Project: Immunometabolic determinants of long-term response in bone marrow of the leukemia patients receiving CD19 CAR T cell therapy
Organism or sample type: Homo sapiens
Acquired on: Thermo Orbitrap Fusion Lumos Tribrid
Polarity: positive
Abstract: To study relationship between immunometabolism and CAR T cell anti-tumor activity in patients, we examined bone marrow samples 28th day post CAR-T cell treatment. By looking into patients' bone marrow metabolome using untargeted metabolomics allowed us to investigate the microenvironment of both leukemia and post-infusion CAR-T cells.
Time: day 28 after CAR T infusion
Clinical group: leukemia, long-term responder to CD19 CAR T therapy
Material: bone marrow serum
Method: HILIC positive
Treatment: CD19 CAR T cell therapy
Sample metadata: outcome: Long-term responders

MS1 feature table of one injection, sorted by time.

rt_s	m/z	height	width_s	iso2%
300	88.076	8.5e5	10	-
300	177.139	3.9e5	27	-
300	370.295	2.7e5	20	-
300	106.086	2.5e5	36	-
300	207.124	2.3e5	33	-
300	176.128	1.7e5	10	-
300	308.280	3.9e5	54	-
300	212.165	2.0e5	41	-
300	219.096	1.7e5	34	-
302	122.096	1.4e6	5	-
302	461.207	1.6e5	38	-
302	74.060	8.2e5	5	-
302	343.295	2.9e5	5	-
302	464.283	2.6e5	11	-
303	97.040	1.6e6	10	-
303	169.097	1.6e5	21	-
303	194.165	1.5e5	30	-
303	90.055	3.2e5	48	-
303	124.076	1.8e5	45	-
304	139.123	1.2e6	7	-
304	129.102	3.8e5	14	-
305	114.066	1.8e6	2	-
305	102.128	1.5e6	13	-
305	169.061	9.1e5	56	-
305	178.290	7.6e5	4	-
306	97.076	1.0e6	3	-
306	274.274	4.5e5	31	-
306	283.175	2.2e5	29	-
306	200.237	2.1e5	23	-
306	368.280	3.8e5	7	-
306	187.071	1.9e5	30	-
306	125.090	1.8e5	25	-
306	178.123	1.7e5	37	-
307	480.345	1.2e6	16	-
307	114.066	1.7e6	5	-
307	130.159	1.2e6	15	-
307	186.185	6.1e5	10	-
307	111.092	3.6e5	47	-
307	552.402	1.7e5	9	-
307	448.342	1.7e5	4	-
308	120.081	1.1e6	37	-
308	226.082	8.8e5	13	-
308	112.050	4.9e5	15	-
308	570.355	3.4e5	22	-
308	219.174	2.8e5	21	-
308	191.154	2.6e5	39	-
308	87.092	2.5e5	17	-
308	450.358	2.4e5	3	-
308	277.191	2.3e5	10	-
308	464.314	2.2e5	13	-
308	166.072	1.7e6	10	-
308	428.373	1.2e6	5	-
308	481.348	3.6e5	15	-
308	271.242	1.9e5	3	-
308	196.181	1.6e5	19	-
308	538.387	1.6e5	22	-
309	97.076	9.1e5	6	-
309	217.105	3.8e5	39	-
309	230.248	2.3e5	21	-
309	444.380	1.6e5	18	-
309	301.285	9.4e5	6	-
309	75.100	5.6e5	32	-
309	344.279	3.0e5	9	-
309	441.332	1.6e5	5	-
309	100.112	1.6e5	26	-
309	111.057	1.6e5	20	-
310	112.059	6.8e5	18	-
310	268.999	3.0e5	5	-
310	486.328	1.6e5	5	-
311	240.232	3.6e5	7	-
311	472.218	2.7e5	10	-
311	74.098	2.2e5	11	-
311	261.131	2.1e5	22	-
311	516.338	1.9e5	17	-
311	130.159	1.3e6	11	-
311	342.264	5.8e5	8	-
311	496.374	5.0e5	10	-
311	594.376	2.0e5	6	-
312	83.060	1.8e6	3	-
312	242.223	3.9e5	12	-
312	550.386	3.5e5	13	-
312	569.343	2.6e5	13	-
312	192.175	3.3e5	30	-
313	398.327	9.7e5	5	-
313	787.666	5.9e5	5	-
313	799.668	4.5e5	5	-
313	548.370	4.3e5	10	-
313	422.327	3.8e5	5	-
313	101.107	3.3e5	5	-
313	200.997	1.9e5	12	-
313	218.212	1.7e5	28	-
314	157.170	2.2e5	19	-
314	444.223	1.8e5	13	-
314	83.060	1.6e6	3	-
314	785.652	1.2e6	5	-
314	174.103	7.0e5	6	-
314	109.059	2.6e5	38	-
314	396.311	2.6e5	4	-
314	339.289	2.2e5	6	-
314	127.087	1.8e5	22	-
315	783.637	4.0e5	5	-
315	781.621	3.0e5	4	-
315	299.162	2.8e5	37	-
315	502.326	2.3e5	15	-
315	221.137	1.8e5	18	-
315	182.190	1.8e5	18	-
315	479.296	1.6e5	26	-
315	757.621	8.1e5	5	-
315	759.636	6.1e5	5	-
315	394.295	4.4e5	3	-
315	224.176	2.5e5	39	-
316	372.311	8.3e5	3	-
316	727.574	5.4e5	3	-
316	116.107	2.0e5	5	-
317	370.295	1.6e6	4	-
317	731.605	1.5e6	4	-
317	510.391	3.8e5	7	-
317	500.351	1.7e5	6	-
317	124.337	1.6e5	5	-
317	328.248	1.6e5	5	-
318	120.081	1.6e6	17	-
318	178.289	1.4e6	4	-
318	717.591	3.7e5	4	-
318	99.092	2.7e5	18	-
318	124.335	1.9e5	7	-
318	578.393	6.1e5	5	-
318	124.084	5.7e5	10	-
318	100.112	1.7e5	10	-
318	261.160	1.6e5	10	-
319	316.248	1.7e6	4	-
319	78.175	6.3e5	3	-
319	444.332	4.6e5	4	-
319	725.557	4.1e5	4	-
319	78.176	2.7e5	5	-
319	77.951	2.6e5	2	-
319	78.286	2.3e5	2	-
319	689.559	1.7e6	3	-
319	121.084	1.9e5	27	-
320	508.376	1.7e6	7	-
320	178.288	1.5e6	4	-
320	175.087	7.1e5	23	-
320	496.419	4.1e5	6	-
320	206.140	1.9e5	6	-
320	97.076	8.1e5	11	-
320	141.066	4.8e5	14	-
320	479.317	2.6e5	7	-
320	187.071	2.6e5	8	-
320	280.137	1.8e5	7	-
321	673.527	1.6e6	3	-
321	114.066	1.0e6	14	-
321	197.128	2.3e5	7	-
322	83.060	1.7e6	10	-
322	344.280	1.4e6	3	-
322	302.196	9.6e5	7	-
322	509.379	4.6e5	9	-
322	196.144	4.5e5	24	-
322	271.093	3.7e5	10	-
322	414.270	3.1e5	15	-
322	457.305	3.1e5	11	-
322	262.191	3.0e5	13	-
322	213.113	2.9e5	11	-
322	503.296	2.8e5	10	-
322	366.264	2.6e5	5	-
322	436.306	2.5e5	3	-
322	147.080	1.8e5	9	-
322	378.170	1.7e5	6	-
322	147.055	1.6e5	6	-
322	209.154	1.6e5	8	-
322	342.264	1.8e6	5	-
322	88.076	7.2e5	19	-
322	647.512	6.2e5	3	-
322	470.314	4.4e5	6	-
322	127.050	2.6e5	6	-
322	191.154	2.2e5	8	-
322	173.071	2.0e5	8	-
322	322.295	1.7e5	7	-
322	350.157	1.7e5	5	-
323	248.170	6.7e5	20	-
323	458.296	4.1e5	11	-
323	575.372	2.4e5	3	-
323	516.306	2.4e5	9	-
323	305.269	1.9e5	6	-
323	313.274	1.8e5	7	-
323	125.107	1.6e6	8	-
323	502.292	8.4e5	11	-
323	506.360	6.6e5	4	-
323	82.053	4.8e5	35	-
323	526.292	3.1e5	12	-
323	504.310	3.0e5	6	-
323	228.020	2.8e5	10	-
323	150.112	2.6e5	26	-
323	416.300	2.3e5	3	-
323	444.280	2.2e5	8	-
323	179.118	2.2e5	8	-
323	356.228	2.0e5	4	-
323	80.049	1.7e5	6	-
323	160.087	1.7e5	4	-
323	157.076	1.5e5	5	-
324	187.098	4.4e5	11	-
324	494.359	3.9e5	3	-
324	490.292	2.5e5	4	-
324	180.088	2.3e5	7	-
324	116.107	2.2e5	7	-
324	249.160	1.9e5	5	-
324	339.289	1.8e5	4	-
324	340.248	6.1e5	3	-
324	302.215	4.1e5	2	-
324	312.130	3.8e5	6	-
324	444.380	3.2e5	10	-
324	127.087	2.2e5	7	-
324	208.133	1.7e5	5	-
324	123.055	1.7e5	5	-
325	219.057	7.2e5	26	-
325	348.135	6.9e5	6	-
325	87.092	3.1e5	6	-
325	240.232	2.5e5	6	-
325	165.139	2.4e5	7	-
325	335.279	2.7e5	7	-
325	182.165	2.5e5	8	-
326	552.402	9.8e5	3	-
326	592.469	4.3e5	3	-
326	481.312	2.5e5	12	-
326	719.568	1.8e5	3	-
327	98.984	7.1e5	18	-
327	125.000	5.9e5	15	-
327	130.065	4.9e5	6	-
327	328.248	2.7e5	6	-
327	296.150	2.1e5	7	-
327	450.299	1.8e5	3	-
327	572.370	9.3e5	3	-
327	538.386	9.1e5	3	-
327	343.295	3.1e5	12	-
327	88.051	2.6e5	12	-
327	159.157	2.5e5	7	-
328	288.217	1.4e6	3	-
328	172.087	3.5e5	7	-
328	236.177	1.8e5	7	-
328	506.360	5.5e5	3	-
328	536.371	5.3e5	3	-
328	566.322	4.6e5	5	-
328	281.105	4.3e5	4	-
328	131.092	4.2e5	3	-
328	181.029	2.8e5	14	-
328	337.274	2.4e5	15	-
329	580.408	1.6e6	3	-
329	271.242	1.1e6	3	-
329	130.588	3.1e5	4	-
331	508.340	1.8e6	3	-
331	502.326	7.9e5	4	-
331	80.131	5.4e5	27	-
331	118.086	4.9e5	20	-
331	95.060	4.2e5	14	-
331	479.333	1.2e6	4	-
331	124.337	6.2e5	3	-
331	124.335	5.7e5	3	-
331	210.160	5.4e5	26	-
332	534.296	8.6e5	4	-
332	129.102	7.5e5	22	-
332	516.305	1.1e6	2	-
332	312.217	9.7e5	8	-
333	202.180	5.6e5	15	-
333	352.165	5.1e5	2	-
333	361.183	3.7e5	8	-
333	202.217	3.3e5	17	-
333	108.056	2.9e5	5	-
333	187.098	2.9e5	3	-
333	162.066	2.4e5	10	-
333	116.107	2.1e5	13	-
333	262.191	2.0e5	12	-
333	114.091	1.9e5	14	-
333	90.055	1.8e5	13	-
333	312.115	1.7e5	16	-
333	92.037	1.7e5	30	-
333	490.290	1.1e6	2	-
333	248.148	1.0e6	8	-
333	337.274	9.7e5	2	-
333	101.107	8.3e5	14	-
333	252.020	8.3e5	20	-
333	305.197	8.1e5	7	-
333	210.993	4.8e5	22	-
333	356.228	3.9e5	7	-
333	269.099	3.9e5	13	-
333	175.087	3.6e5	12	-
333	130.159	3.4e5	17	-
333	177.139	2.8e5	16	-
333	348.135	2.8e5	5	-
333	115.087	2.8e5	6	-
333	335.279	2.2e5	16	-
333	480.344	2.2e5	2	-
333	362.151	2.1e5	10	-
333	157.134	2.0e5	7	-
333	163.050	1.9e5	16	-
333	165.139	1.8e5	13	-
333	141.066	1.8e5	6	-
334	528.308	7.0e5	2	-
334	242.223	6.2e5	9	-
334	313.274	5.3e5	2	-
334	94.136	4.6e5	5	-
334	87.092	3.0e5	15	-
334	152.047	3.0e5	16	-
334	190.098	2.9e5	6	-
334	226.180	2.3e5	16	-
334	412.306	2.2e5	3	-
334	166.072	1.9e5	5	-
334	296.149	1.9e5	7	-
334	503.230	1.7e5	6	-
335	625.519	5.3e5	2	-
335	149.096	3.6e5	15	-
335	82.053	3.5e5	9	-
335	533.255	2.4e5	14	-
335	460.203	2.2e5	16	-
335	230.140	1.5e5	10	-
335	599.503	9.6e5	3	-
335	504.307	8.7e5	2	-
335	341.305	5.7e5	2	-
335	105.066	5.2e5	4	-
335	466.293	4.6e5	3	-
335	361.274	2.9e5	3	-
335	267.207	2.5e5	14	-
336	86.096	1.3e6	3	-
336	400.254	6.3e5	9	-
336	339.289	5.1e5	3	-
336	239.149	3.4e5	17	-
336	603.534	1.7e6	2	-
336	601.518	1.0e6	2	-
336	228.020	3.0e5	22	-
336	486.197	2.8e5	3	-
336	261.068	2.5e5	5	-
336	136.062	2.2e5	16	-
336	386.290	2.0e5	2	-
336	266.166	1.9e5	14	-
336	186.160	1.6e5	5	-
337	337.274	9.4e5	3	-
337	130.065	8.9e5	2	-
337	156.113	8.1e5	21	-
337	500.275	6.7e5	3	-
337	358.259	1.7e5	5	-
338	575.503	1.2e6	2	-
338	540.366	8.8e5	3	-
338	585.271	7.1e5	4	-
338	313.274	6.2e5	3	-
338	577.518	4.0e5	3	-
338	440.277	3.9e5	3	-
338	87.055	3.1e5	14	-
338	436.282	2.9e5	2	-
338	288.217	1.8e6	3	-
338	476.276	7.8e5	3	-
338	105.066	6.2e5	8	-
338	510.319	3.6e5	3	-
338	549.488	2.1e5	2	-
338	484.254	1.8e5	23	-
339	125.107	9.9e5	2	-
339	452.277	6.0e5	2	-
339	317.157	5.3e5	6	-
339	122.096	4.7e5	23	-
339	88.051	3.5e5	12	-
339	295.175	3.0e5	6	-
339	444.280	4.5e5	8	-
339	279.093	3.4e5	17	-
339	229.004	2.3e5	17	-
339	484.363	2.1e5	4	-
339	479.229	2.0e5	6	-
339	145.076	1.7e5	16	-
339	146.980	1.6e5	16	-
340	405.210	2.5e5	8	-
340	218.093	2.4e5	16	-
340	83.060	9.2e5	3	-
340	459.250	7.0e5	3	-
340	221.092	5.8e5	24	-
340	241.204	3.4e5	2	-
340	126.066	2.2e5	9	-
340	481.233	2.1e5	3	-
340	217.105	2.1e5	18	-
340	80.049	1.8e5	6	-
340	430.265	1.6e5	7	-
340	391.195	1.6e5	6	-
340	435.220	1.5e5	16	-
341	441.240	2.2e5	3	-
341	318.127	1.9e5	3	-
342	488.306	3.7e5	6	-
342	182.165	2.9e5	8	-
342	532.333	1.8e5	6	-
342	312.217	1.5e6	2	-
342	583.255	1.2e6	4	-
342	534.316	3.6e5	5	-
343	308.186	1.6e6	2	-
343	417.240	5.5e5	3	-
343	435.251	3.7e5	3	-
343	457.233	2.7e5	3	-
343	478.197	2.5e5	10	-
343	317.143	1.8e5	5	-
343	581.239	1.6e5	5	-
343	263.237	1.5e5	2	-
343	130.061	9.5e5	3	-
343	170.129	6.6e5	18	-
343	416.337	5.0e5	2	-
343	337.274	4.8e5	3	-
343	121.065	4.3e5	3	-
343	496.294	3.4e5	3	-
343	273.131	2.1e5	6	-
